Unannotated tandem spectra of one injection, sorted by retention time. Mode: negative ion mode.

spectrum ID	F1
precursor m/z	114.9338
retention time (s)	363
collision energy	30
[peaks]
114.9339[1.000]
99.9257[0.100]
97.9308[0.019]
$$$$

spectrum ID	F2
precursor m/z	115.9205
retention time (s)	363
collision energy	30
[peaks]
115.9204[1.000]
99.9256[0.028]
$$$$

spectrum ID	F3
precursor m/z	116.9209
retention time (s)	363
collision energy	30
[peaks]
99.9256[1.000]
$$$$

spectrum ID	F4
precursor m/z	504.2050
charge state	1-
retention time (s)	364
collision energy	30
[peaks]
116.9283[1.000]
100.9334[0.294]
442.2065[0.135]
139.9442[0.051]
156.9595[0.050]
406.1896[0.046]
99.9257[0.046]
155.9758[0.042]
466.2946[0.041]
468.1824[0.032]
180.0661[0.030]
$$$$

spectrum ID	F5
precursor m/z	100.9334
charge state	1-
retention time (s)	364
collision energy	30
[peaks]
100.9334[1.000]
99.9257[0.009]
$$$$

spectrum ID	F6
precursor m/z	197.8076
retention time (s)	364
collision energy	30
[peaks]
197.8076[1.000]
162.8388[0.622]
160.8418[0.219]
$$$$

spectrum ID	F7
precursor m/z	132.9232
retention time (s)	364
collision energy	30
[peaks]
115.9204[1.000]
132.9230[0.395]
100.9334[0.228]
116.9203[0.033]
$$$$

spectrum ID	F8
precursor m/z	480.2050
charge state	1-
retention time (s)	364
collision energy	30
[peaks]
116.9283[1.000]
283.2635[0.394]
100.9334[0.316]
418.2053[0.264]
442.2954[0.142]
400.1922[0.060]
156.9594[0.054]
180.0664[0.053]
480.2008[0.053]
155.9754[0.045]
443.2974[0.044]
156.9238[0.035]
$$$$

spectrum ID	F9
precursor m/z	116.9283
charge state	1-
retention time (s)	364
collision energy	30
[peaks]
116.9284[1.000]
99.9256[0.015]
$$$$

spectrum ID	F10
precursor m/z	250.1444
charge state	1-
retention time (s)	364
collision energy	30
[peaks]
250.1443[1.000]
250.0773[0.006]
$$$$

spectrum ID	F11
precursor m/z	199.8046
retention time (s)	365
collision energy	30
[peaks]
199.8045[1.000]
162.8388[0.448]
164.8358[0.395]
$$$$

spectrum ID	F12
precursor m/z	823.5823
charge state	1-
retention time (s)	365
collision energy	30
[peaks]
336.2536[1.000]
380.2795[0.605]
318.2427[0.213]
292.2638[0.180]
442.2962[0.134]
337.2574[0.037]
$$$$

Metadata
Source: Mus musculus
Mass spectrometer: Thermo Orbitrap Exploris 120
Study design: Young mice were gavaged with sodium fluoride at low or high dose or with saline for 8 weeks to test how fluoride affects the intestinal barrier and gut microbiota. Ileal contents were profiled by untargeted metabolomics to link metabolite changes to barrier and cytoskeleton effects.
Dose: 0 mg/kg
Strain: C57BL/6J
Treatment: saline control (gavage)
Material: ileal contents
Time: 8 weeks
Extract: 80% methanol-water
Study: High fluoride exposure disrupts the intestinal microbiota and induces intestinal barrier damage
